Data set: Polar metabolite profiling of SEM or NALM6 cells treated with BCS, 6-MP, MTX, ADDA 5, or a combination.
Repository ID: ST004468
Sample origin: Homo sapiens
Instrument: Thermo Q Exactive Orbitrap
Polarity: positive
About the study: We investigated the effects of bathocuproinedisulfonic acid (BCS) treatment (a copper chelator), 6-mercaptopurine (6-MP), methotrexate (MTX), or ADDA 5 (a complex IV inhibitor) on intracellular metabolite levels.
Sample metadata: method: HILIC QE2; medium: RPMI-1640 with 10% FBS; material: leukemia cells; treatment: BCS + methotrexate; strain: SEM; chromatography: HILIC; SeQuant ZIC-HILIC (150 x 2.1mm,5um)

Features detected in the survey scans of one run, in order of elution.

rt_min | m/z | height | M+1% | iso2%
11.48 | 280.113 | 1.3e5 | - | -
11.48 | 168.029 | 1.2e5 | - | -
11.48 | 447.018 | 1.1e5 | - | -
11.50 | 307.065 | 2.3e5 | - | -
11.50 | 477.099 | 1.2e5 | - | -
11.50 | 462.087 | 1.1e5 | - | -
11.50 | 388.086 | 1.0e5 | - | -
11.53 | 470.080 | 2.8e5 | - | -
11.53 | 484.276 | 1.9e5 | - | -
11.53 | 343.053 | 1.7e5 | - | -
11.53 | 243.050 | 1.5e5 | - | -
11.53 | 576.131 | 1.1e5 | - | -
11.55 | 350.155 | 3.2e5 | - | -
11.55 | 470.114 | 2.5e5 | - | -
11.58 | 495.110 | 2.7e5 | - | -
11.58 | 183.040 | 2.0e5 | - | -
11.60 | 147.029 | 8.8e5 | - | -
11.60 | 189.051 | 7.9e5 | - | -
11.60 | 231.061 | 7.1e5 | 9 | -
11.60 | 352.087 | 5.8e5 | - | -
11.60 | 129.018 | 3.1e5 | - | -
11.60 | 404.025 | 2.6e5 | - | -
11.60 | 251.027 | 2.1e5 | - | -
11.60 | 290.145 | 1.4e5 | - | -
11.60 | 271.054 | 1.1e5 | - | -
11.63 | 230.027 | 1.1e6 | 7 | -
11.63 | 181.008 | 4.2e5 | - | -
11.63 | 361.087 | 4.1e5 | - | -
11.63 | 207.061 | 3.9e5 | - | -
11.63 | 246.001 | 2.3e5 | - | -
11.63 | 252.993 | 1.9e5 | - | -
11.63 | 246.985 | 1.2e5 | - | -
11.63 | 342.081 | 1.1e5 | - | -
11.65 | 451.119 | 6.6e5 | 17 | -
11.65 | 162.040 | 2.6e5 | - | -
11.65 | 144.029 | 1.5e5 | - | -
11.65 | 301.054 | 1.1e5 | - | -
11.65 | 512.047 | 1.1e5 | - | -
11.68 | 645.130 | 2.5e5 | - | -
11.68 | 410.092 | 1.6e5 | - | -
11.68 | 494.125 | 1.4e5 | - | -
11.68 | 330.029 | 1.1e5 | - | -
11.70 | 474.085 | 2.1e5 | - | -
11.70 | 156.029 | 1.9e5 | - | -
11.70 | 407.092 | 1.1e5 | - | -
11.70 | 507.091 | 1.0e5 | - | -
11.75 | 346.087 | 1.1e6 | 13 | -
11.75 | 469.130 | 2.2e5 | - | -
11.75 | 275.051 | 1.9e5 | - | -
11.75 | 340.079 | 1.7e5 | - | -
11.75 | 410.140 | 1.4e5 | - | -
11.75 | 457.072 | 1.1e5 | - | -
11.75 | 512.136 | 1.0e5 | - | -
11.78 | 260.040 | 1.2e6 | 9 | -
11.78 | 740.009 | 2.8e5 | 34 | 27
11.78 | 405.075 | 2.1e5 | - | -
11.78 | 434.092 | 2.0e5 | - | -
11.78 | 537.038 | 1.9e5 | - | -
11.78 | 437.104 | 1.7e5 | - | -
11.78 | 211.019 | 1.5e5 | - | -
11.78 | 450.087 | 1.0e5 | - | -
11.80 | 383.092 | 6.9e5 | 14 | -
11.80 | 386.080 | 5.5e5 | - | -
11.80 | 302.098 | 4.3e5 | - | -
11.80 | 617.822 | 2.9e5 | 64 | -
11.80 | 336.092 | 2.5e5 | - | -
11.80 | 267.118 | 1.9e5 | - | -
11.80 | 174.998 | 1.8e5 | - | -
11.80 | 274.067 | 1.7e5 | - | -
11.80 | 513.120 | 1.6e5 | - | -
11.80 | 272.087 | 1.3e5 | - | -
11.80 | 209.056 | 1.2e5 | - | -
11.80 | 444.078 | 1.1e5 | - | -
11.83 | 320.108 | 5.9e5 | - | -
11.83 | 319.077 | 5.4e5 | - | -
11.83 | 618.198 | 4.0e5 | - | -
11.83 | 617.947 | 3.3e5 | - | -
11.83 | 344.108 | 3.1e5 | - | -
11.83 | 598.000 | 3.1e5 | 24 | -
11.83 | 233.027 | 2.9e5 | - | -
11.83 | 238.038 | 2.5e5 | - | -
11.83 | 369.053 | 2.3e5 | - | -
11.83 | 268.066 | 2.1e5 | - | -
11.83 | 301.066 | 1.9e5 | - | -
11.83 | 179.045 | 1.1e5 | - | -
11.83 | 446.092 | 1.0e5 | - | -
11.83 | 345.056 | 1.0e5 | - | -
11.85 | 240.050 | 4.5e5 | - | -
11.85 | 230.049 | 2.0e5 | - | -
11.85 | 706.225 | 1.9e5 | - | -
11.85 | 354.102 | 1.3e5 | - | -
11.88 | 220.093 | 4.8e5 | - | -
11.88 | 338.071 | 4.7e5 | - | -
11.88 | 323.045 | 2.9e5 | - | -
11.88 | 200.040 | 1.6e5 | - | -
11.88 | 196.060 | 1.2e5 | - | -
11.90 | 244.045 | 8.1e5 | 14 | -
11.90 | 443.051 | 5.3e5 | 29 | -
11.90 | 165.051 | 3.9e5 | - | -
11.90 | 172.024 | 2.6e5 | - | -
11.90 | 465.033 | 2.6e5 | - | -
11.90 | 226.034 | 2.3e5 | - | -
11.90 | 269.038 | 1.8e5 | - | -
11.90 | 194.030 | 1.6e5 | - | -
11.90 | 211.035 | 1.5e5 | - | -
11.90 | 274.040 | 1.2e5 | - | -
11.92 | 195.025 | 1.1e6 | 10 | 15
11.92 | 184.108 | 7.2e5 | - | -
11.92 | 253.103 | 6.0e5 | - | -
11.92 | 613.158 | 4.1e5 | 27 | -
11.92 | 289.066 | 3.4e5 | - | -
11.92 | 82.014 | 3.3e5 | - | -
11.92 | 124.041 | 2.9e5 | - | -
11.92 | 236.051 | 2.4e5 | - | -
11.92 | 156.991 | 1.6e5 | - | -
11.92 | 124.024 | 1.5e5 | - | -
11.92 | 315.067 | 1.2e5 | - | -
11.92 | 302.061 | 1.2e5 | - | -
11.92 | 358.097 | 1.1e5 | - | -
11.95 | 164.067 | 1.1e6 | 9 | 13
11.95 | 706.081 | 2.0e5 | - | -
11.95 | 506.077 | 1.9e5 | - | -
11.95 | 705.939 | 1.9e5 | - | -
11.95 | 203.150 | 1.6e5 | - | -
11.95 | 182.091 | 1.5e5 | - | -
11.95 | 259.092 | 1.3e5 | - | -
11.95 | 199.108 | 1.2e5 | - | -
11.95 | 141.051 | 1.0e5 | - | -
11.97 | 619.165 | 5.2e5 | 21 | -
11.97 | 115.039 | 1.6e5 | - | -
12.00 | 265.066 | 2.7e5 | - | -
12.00 | 590.089 | 1.9e5 | - | -
12.02 | 126.055 | 8.8e5 | 8 | -
12.02 | 388.048 | 6.0e5 | 12 | -
12.02 | 176.103 | 6.0e5 | - | -
12.02 | 344.059 | 2.8e5 | - | -
12.05 | 454.096 | 3.0e5 | 19 | -
12.07 | 144.066 | 8.1e5 | - | -
12.07 | 618.072 | 3.8e5 | - | -
12.07 | 706.368 | 1.6e5 | - | -
12.07 | 333.056 | 1.0e5 | - | -
12.10 | 263.087 | 3.6e5 | - | -
12.10 | 467.114 | 2.0e5 | - | -
12.10 | 308.108 | 1.3e5 | - | -
12.12 | 249.071 | 3.4e5 | - | -
12.12 | 245.077 | 2.7e5 | - | -
12.12 | 337.076 | 2.4e5 | - | -
12.12 | 603.142 | 1.3e5 | - | -
12.15 | 190.119 | 4.0e5 | - | -
12.17 | 617.696 | 1.1e5 | - | -
12.20 | 475.082 | 2.5e5 | 20 | -
12.20 | 716.981 | 1.8e5 | 39 | -
12.20 | 442.072 | 1.0e5 | - | -
12.22 | 502.002 | 1.1e6 | 11 | -
12.22 | 547.972 | 1.1e6 | 25 | 16
12.22 | 444.031 | 6.7e5 | 11 | -
12.22 | 523.972 | 3.1e5 | 24 | -
12.22 | 506.960 | 2.8e5 | - | -
12.22 | 528.926 | 1.4e5 | - | -
12.22 | 528.941 | 1.4e5 | - | -
12.22 | 152.057 | 1.0e5 | - | -
12.25 | 97.029 | 1.3e5 | - | -
12.25 | 505.094 | 1.0e5 | - | -
12.27 | 613.125 | 4.5e5 | 29 | -
12.27 | 320.108 | 3.0e5 | - | -
12.27 | 386.080 | 2.5e5 | - | -
12.27 | 190.050 | 1.3e5 | - | -
12.27 | 621.938 | 1.0e5 | - | -
12.30 | 417.969 | 1.3e5 | - | -
12.30 | 266.134 | 1.1e5 | - | -
12.32 | 264.082 | 1.4e5 | - | -
12.32 | 766.620 | 1.0e5 | - | -
12.35 | 320.061 | 8.4e5 | 12 | -
12.35 | 384.077 | 5.1e5 | 15 | -
12.35 | 176.995 | 2.3e5 | - | -
12.35 | 292.982 | 1.6e5 | - | -
12.35 | 389.032 | 1.4e5 | - | -
12.35 | 227.030 | 1.1e5 | - | -
12.37 | 310.008 | 1.6e5 | - | -
12.37 | 401.103 | 1.2e5 | - | -
12.37 | 439.939 | 1.0e5 | - | -
12.40 | 337.135 | 2.2e5 | - | -
12.40 | 245.040 | 2.2e5 | - | -
12.40 | 305.061 | 1.7e5 | - | -
12.40 | 301.066 | 1.5e5 | - | -
12.42 | 356.082 | 1.4e5 | - | -
12.42 | 507.055 | 1.3e5 | - | -
12.42 | 314.964 | 1.3e5 | - | -
12.45 | 322.992 | 6.3e5 | - | -
12.45 | 341.003 | 2.1e5 | - | -
12.45 | 396.077 | 1.9e5 | - | -
12.45 | 345.056 | 1.3e5 | - | -
12.47 | 621.443 | 2.8e5 | - | -
12.47 | 362.985 | 2.2e5 | - | -
12.47 | 621.192 | 1.9e5 | - | -
12.47 | 529.081 | 1.0e5 | - | -
12.50 | 362.082 | 9.0e5 | 13 | -
12.50 | 606.084 | 2.7e5 | - | -
12.50 | 385.048 | 1.3e5 | - | -
12.53 | 257.077 | 5.3e5 | - | -
12.53 | 231.097 | 4.4e5 | - | -
12.53 | 321.092 | 3.5e5 | - | -
12.53 | 275.087 | 3.5e5 | - | -
12.53 | 293.097 | 3.0e5 | - | -
12.53 | 249.108 | 3.0e5 | - | -
12.53 | 705.938 | 1.2e5 | - | -
12.53 | 171.076 | 1.1e5 | - | -
12.53 | 201.087 | 1.0e5 | - | -
12.55 | 505.959 | 7.5e5 | - | -
12.55 | 461.103 | 3.7e5 | 19 | -
12.55 | 546.987 | 1.6e5 | - | -
12.55 | 507.962 | 1.1e5 | - | -
12.60 | 527.941 | 1.3e5 | - | -
12.63 | 710.076 | 5.6e5 | - | -
12.63 | 383.021 | 2.6e5 | 16 | -
12.63 | 621.317 | 2.3e5 | - | -
12.63 | 378.066 | 2.0e5 | - | -
12.65 | 361.039 | 6.2e5 | 15 | -
12.65 | 351.150 | 2.0e5 | - | -
12.65 | 710.649 | 1.2e5 | - | -
12.65 | 249.024 | 1.2e5 | - | -
12.65 | 621.693 | 1.2e5 | - | -
12.65 | 640.044 | 1.2e5 | - | -
12.65 | 266.050 | 1.2e5 | - | -
12.65 | 353.003 | 1.1e5 | - | -
12.68 | 319.065 | 4.4e5 | - | -
12.68 | 993.906 | 1.9e5 | - | -
12.68 | 621.568 | 1.8e5 | - | -
12.68 | 398.092 | 1.7e5 | - | -
12.68 | 335.071 | 1.5e5 | - | -
12.68 | 370.076 | 1.2e5 | - | -
12.70 | 344.049 | 8.5e5 | 15 | -
12.70 | 289.066 | 5.4e5 | 12 | -
12.70 | 288.082 | 5.0e5 | - | -
12.70 | 710.220 | 4.5e5 | - | -
12.70 | 88.039 | 2.0e5 | - | -
12.70 | 493.094 | 1.7e5 | - | -
12.70 | 369.249 | 1.6e5 | - | -
12.70 | 270.072 | 1.5e5 | - | -
12.70 | 228.050 | 1.2e5 | - | -
12.73 | 709.933 | 6.2e5 | - | -
12.73 | 159.040 | 5.0e5 | - | -
12.73 | 709.790 | 4.5e5 | - | -
12.73 | 611.178 | 4.2e5 | 27 | -
12.73 | 245.077 | 4.2e5 | - | -
12.73 | 827.922 | 3.0e5 | 111 | -
12.73 | 993.505 | 2.9e5 | - | -
12.73 | 248.040 | 2.8e5 | - | -
12.73 | 136.039 | 2.7e5 | - | -
12.73 | 185.056 | 2.6e5 | - | -
12.73 | 993.706 | 2.2e5 | - | -
12.73 | 448.024 | 1.8e5 | - | -
12.73 | 350.057 | 1.7e5 | - | -
12.73 | 197.056 | 1.5e5 | - | -
12.73 | 485.172 | 1.2e5 | - | -
12.75 | 507.109 | 1.9e5 | - | -
12.75 | 827.754 | 1.8e5 | 232 | -
12.75 | 710.506 | 1.3e5 | - | -
12.75 | 712.151 | 1.2e5 | - | -
12.75 | 217.082 | 1.0e5 | - | -
12.77 | 403.061 | 5.2e5 | 18 | -
12.77 | 710.363 | 2.4e5 | - | -
12.77 | 189.160 | 2.0e5 | - | -
12.77 | 392.081 | 1.9e5 | - | -
12.77 | 280.113 | 1.7e5 | - | -
12.77 | 304.023 | 1.4e5 | - | -
12.77 | 993.305 | 1.3e5 | 48 | -
12.77 | 306.045 | 1.3e5 | - | -
12.80 | 425.043 | 2.2e5 | - | -
12.80 | 830.590 | 1.1e5 | - | -
12.82 | 243.965 | 3.8e5 | - | -
12.82 | 709.647 | 1.8e5 | - | -
12.85 | 424.101 | 6.1e5 | 17 | -
12.85 | 463.071 | 2.4e5 | - | -
12.87 | 407.042 | 5.3e5 | 12 | -
12.87 | 402.087 | 5.0e5 | 13 | -
12.87 | 480.098 | 4.5e5 | 18 | -
12.87 | 359.058 | 3.4e5 | - | -
12.87 | 485.053 | 2.7e5 | - | -
12.87 | 321.045 | 2.1e5 | - | -
12.87 | 343.027 | 1.2e5 | - | -
12.90 | 333.092 | 7.6e5 | 11 | -
12.95 | 334.076 | 5.7e5 | 12 | -
12.98 | 536.007 | 1.2e5 | 27 | -
12.98 | 301.055 | 1.2e5 | - | -
13.03 | 133.097 | 5.2e5 | - | -
13.03 | 116.071 | 3.6e5 | - | -
13.05 | 406.059 | 2.9e5 | - | -
13.05 | 377.082 | 1.3e5 | - | -
13.05 | 511.092 | 1.2e5 | - | -
13.08 | 253.103 | 2.5e5 | - | -
13.10 | 162.961 | 1.3e5 | - | -
13.15 | 339.055 | 1.8e5 | - | -
13.20 | 586.993 | 3.9e5 | 28 | 18
13.23 | 545.965 | 7.8e5 | 25 | -
13.23 | 152.057 | 1.6e5 | - | -
13.23 | 567.947 | 1.4e5 | 29 | -
13.25 | 401.011 | 4.1e5 | 17 | -
13.25 | 563.977 | 3.0e5 | 21 | 16
13.25 | 327.034 | 2.7e5 | 13 | -
13.25 | 386.071 | 2.2e5 | 18 | -
13.25 | 153.018 | 1.8e5 | - | -
13.25 | 405.009 | 1.5e5 | - | -
13.25 | 466.118 | 1.0e5 | - | -
13.28 | 380.082 | 7.0e5 | 12 | -
13.28 | 482.113 | 2.8e5 | 21 | -
13.28 | 317.050 | 2.8e5 | - | -
13.28 | 171.029 | 2.4e5 | - | -
13.28 | 278.134 | 2.2e5 | - | -
13.28 | 358.076 | 1.8e5 | - | -
13.28 | 341.047 | 1.1e5 | - | -
13.30 | 988.527 | 1.1e5 | - | -
13.30 | 299.039 | 1.0e5 | - | -
13.33 | 377.118 | 1.9e5 | - | -
13.33 | 407.019 | 1.4e5 | - | -
13.38 | 286.055 | 1.5e5 | - | -
13.38 | 988.645 | 1.1e5 | - | -
13.41 | 369.053 | 3.4e5 | - | -
13.43 | 161.128 | 3.4e5 | - | -
13.46 | 144.102 | 2.0e5 | - | -
13.48 | 520.104 | 3.8e5 | 22 | -
13.48 | 331.029 | 2.4e5 | - | -
13.51 | 366.066 | 9.8e5 | 13 | -
13.51 | 371.021 | 6.5e5 | 15 | -
13.51 | 525.083 | 1.1e5 | - | -
13.53 | 393.003 | 1.2e5 | - | -
13.71 | 301.055 | 1.7e5 | - | -
13.82 | 474.085 | 2.1e5 | - | -
13.82 | 234.982 | 1.1e5 | - | -
13.94 | 347.072 | 5.1e5 | 13 | -
13.94 | 246.181 | 4.9e5 | 14 | -
13.97 | 188.176 | 3.3e5 | - | -
13.97 | 464.007 | 1.8e5 | - | -
13.97 | 714.475 | 1.1e5 | 112 | -
13.99 | 665.128 | 1.0e6 | 27 | 8
13.99 | 360.032 | 8.1e5 | 18 | 6
13.99 | 366.040 | 5.6e5 | 14 | -
13.99 | 276.071 | 5.3e5 | 12 | -
13.99 | 203.103 | 4.9e5 | 11 | -
13.99 | 194.045 | 4.8e5 | 11 | -
13.99 | 286.055 | 3.9e5 | 14 | -
13.99 | 212.055 | 3.9e5 | 7 | -
13.99 | 258.060 | 2.7e5 | - | -
13.99 | 388.022 | 1.5e5 | - | -
13.99 | 441.135 | 1.4e5 | - | -
13.99 | 240.050 | 1.2e5 | - | -
13.99 | 369.053 | 1.1e5 | - | -
13.99 | 385.072 | 1.1e5 | - | -
13.99 | 687.109 | 1.0e5 | - | -
14.07 | 714.642 | 1.4e5 | - | -
14.07 | 714.725 | 1.3e5 | - | -
14.15 | 130.086 | 1.0e6 | 7 | -
14.15 | 147.113 | 9.1e5 | 8 | -
14.15 | 403.048 | 1.5e5 | - | -
14.17 | 714.558 | 1.3e5 | - | -
14.17 | 136.100 | 1.0e5 | - | -
14.20 | 177.109 | 1.6e5 | - | -
14.20 | 154.124 | 1.4e5 | - | -
14.20 | 90.095 | 1.2e5 | - | -
14.27 | 199.091 | 1.3e5 | - | -
14.33 | 507.055 | 1.5e5 | 21 | -
14.48 | 70.065 | 1.0e5 | - | -
14.56 | 210.196 | 1.2e5 | - | -
14.56 | 175.125 | 1.2e5 | - | -
14.58 | 366.066 | 2.0e5 | 19 | -
14.58 | 371.021 | 1.6e5 | - | -
14.58 | 349.039 | 1.0e5 | - | -
14.63 | 175.111 | 3.7e5 | - | -
14.63 | 175.108 | 1.1e5 | - | -
14.66 | 175.126 | 3.6e5 | - | -
14.68 | 185.120 | 1.2e5 | - | -
14.68 | 185.135 | 1.2e5 | - | -
14.68 | 185.118 | 1.2e5 | - | -
14.71 | 158.092 | 1.1e6 | 7 | -
14.71 | 176.116 | 8.0e5 | 7 | -
14.71 | 184.130 | 3.2e5 | - | -
14.71 | 179.090 | 2.1e5 | - | -
14.71 | 428.036 | 1.2e5 | - | -
14.73 | 219.083 | 4.9e5 | 6 | -
14.73 | 175.127 | 3.6e5 | - | -
14.73 | 70.065 | 2.9e5 | - | -
14.73 | 229.091 | 1.7e5 | - | -
14.73 | 238.115 | 1.4e5 | - | -
14.76 | 197.101 | 9.3e5 | 7 | -
14.76 | 184.124 | 8.6e5 | - | -
14.76 | 130.097 | 7.2e5 | 8 | 7
14.76 | 207.109 | 3.2e5 | - | -
14.76 | 138.105 | 2.4e5 | - | -
14.78 | 167.104 | 3.1e5 | - | -
14.78 | 185.119 | 1.4e5 | - | -
14.81 | 116.071 | 2.5e5 | - | -
14.81 | 157.109 | 1.2e5 | - | -
14.81 | 182.165 | 1.1e5 | - | -
14.84 | 175.129 | 1.3e5 | - | -
14.91 | 128.953 | 4.6e5 | - | -
14.91 | 157.134 | 1.5e5 | - | -
14.94 | 521.064 | 6.6e5 | 25 | -
14.94 | 543.047 | 1.9e5 | - | -
14.99 | 139.123 | 7.7e5 | - | -
15.01 | 111.092 | 2.9e5 | - | -
